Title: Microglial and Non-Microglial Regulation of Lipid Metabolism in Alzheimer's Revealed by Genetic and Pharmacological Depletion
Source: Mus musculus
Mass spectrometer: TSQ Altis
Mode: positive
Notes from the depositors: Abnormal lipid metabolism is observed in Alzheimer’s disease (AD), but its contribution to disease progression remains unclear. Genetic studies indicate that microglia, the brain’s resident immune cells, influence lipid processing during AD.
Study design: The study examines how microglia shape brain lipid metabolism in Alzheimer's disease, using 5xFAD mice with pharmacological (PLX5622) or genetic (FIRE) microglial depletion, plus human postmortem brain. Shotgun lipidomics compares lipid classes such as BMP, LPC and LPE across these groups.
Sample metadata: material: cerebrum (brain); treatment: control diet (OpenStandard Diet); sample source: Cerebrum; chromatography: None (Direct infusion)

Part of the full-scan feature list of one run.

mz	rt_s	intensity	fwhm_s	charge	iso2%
922.8	381	3.0e5	20	-	-
917.8	381	2.9e5	32	-	-
894.9	381	2.7e5	10	-	-
696.5	382	1.5e6	6	-	-
711.2	382	4.0e5	6	-	-
898.3	382	3.9e5	22	-	-
920.3	382	3.2e5	14	-	-
918.8	382	3.2e5	76	-	-
837.2	382	3.2e5	7	-	-
670.9	382	2.9e5	11	-	-
985.2	382	2.8e5	27	-	-
925.7	382	2.8e5	39	-	-
715.0	382	2.8e5	7	-	-
710.6	382	4.8e5	14	-	-
874.9	382	3.5e5	6	1	-
828.1	382	3.5e5	33	-	-
876.6	382	3.0e5	14	1	-
904.7	382	2.9e5	14	-	-
893.4	382	2.8e5	30	-	-
890.1	382	2.7e5	20	-	-
901.8	382	2.7e5	6	-	-
704.3	383	4.1e5	14	-	-
860.7	383	3.7e5	14	-	-
609.5	383	3.4e5	18	-	-
904.5	383	3.1e5	10	-	-
903.6	383	3.0e5	24	-	-
649.5	383	2.9e5	10	-	-
938.5	383	2.8e5	6	-	-
822.8	384	5.6e5	30	-	-
744.6	384	4.3e5	22	-	-
657.8	384	3.9e5	23	-	-
920.0	384	2.8e5	19	-	-
676.8	384	2.7e5	6	-	-
942.2	384	2.7e5	14	-	-
879.1	385	2.7e5	5	-	-
826.7	386	4.0e5	22	-	-
868.0	386	3.4e5	19	-	-
988.1	386	3.3e5	24	-	-
847.8	386	3.2e5	5	-	-
825.8	386	3.2e5	14	-	-
615.2	386	3.0e5	26	-	-
724.1	386	7.5e5	8	-	-
855.2	386	4.0e5	4	1	-
672.6	386	3.3e5	20	-	-
667.7	386	3.2e5	18	-	-
977.4	386	3.0e5	58	-	-
754.5	387	1.6e6	104	-	-
970.3	387	2.8e5	22	-	-
902.2	387	2.7e5	7	-	-
878.5	388	3.5e5	48	-	-
952.5	388	2.9e5	30	-	-
886.4	388	2.6e5	11	-	-
895.3	389	3.5e5	42	-	-
603.0	389	3.1e5	18	-	-
875.3	389	3.0e5	11	-	-
659.0	389	2.9e5	6	-	-
729.0	389	2.9e5	26	-	-
663.0	389	2.9e5	19	-	-
863.8	389	2.7e5	8	-	-
710.2	390	3.9e5	7	-	-
968.9	390	3.5e5	26	-	-
822.2	390	3.3e5	8	-	-
947.7	390	3.1e5	34	1	-
744.0	390	2.7e5	7	-	-
845.7	390	4.1e5	61	-	-
731.6	390	4.0e5	19	-	-
631.2	390	3.1e5	5	-	-
698.9	390	2.9e5	14	-	-
622.8	390	2.9e5	13	-	-
634.9	390	2.8e5	6	-	-
689.5	390	2.7e5	30	-	-
867.7	391	3.3e5	40	-	-
879.6	391	3.1e5	8	-	-
938.9	391	2.8e5	14	-	-
864.1	392	3.7e5	18	-	-
688.6	392	3.2e5	18	-	-
623.3	393	5.7e5	14	-	-
851.1	393	3.2e5	5	-	-
876.2	393	3.1e5	19	-	-
606.4	394	5.3e5	6	-	-
830.6	394	5.3e5	34	-	-
710.9	394	5.1e5	17	-	-
673.5	394	3.6e5	26	-	-
629.3	394	3.4e5	15	-	-
635.6	394	2.9e5	9	-	-
943.7	394	2.8e5	34	-	-
863.0	394	2.7e5	18	-	-
746.1	394	4.9e5	8	-	-
745.0	394	3.4e5	10	-	-
889.4	394	3.1e5	9	-	-
856.5	394	2.9e5	7	-	-
954.4	394	2.7e5	7	-	-
954.8	395	4.0e5	9	1	-
827.4	395	3.6e5	25	-	-
678.6	395	2.8e5	47	-	-
927.9	395	2.8e5	14	-	-
651.6	396	4.9e5	10	-	-
860.7	396	4.3e5	8	-	-
904.1	396	3.2e5	11	-	-
727.8	396	3.1e5	15	-	-
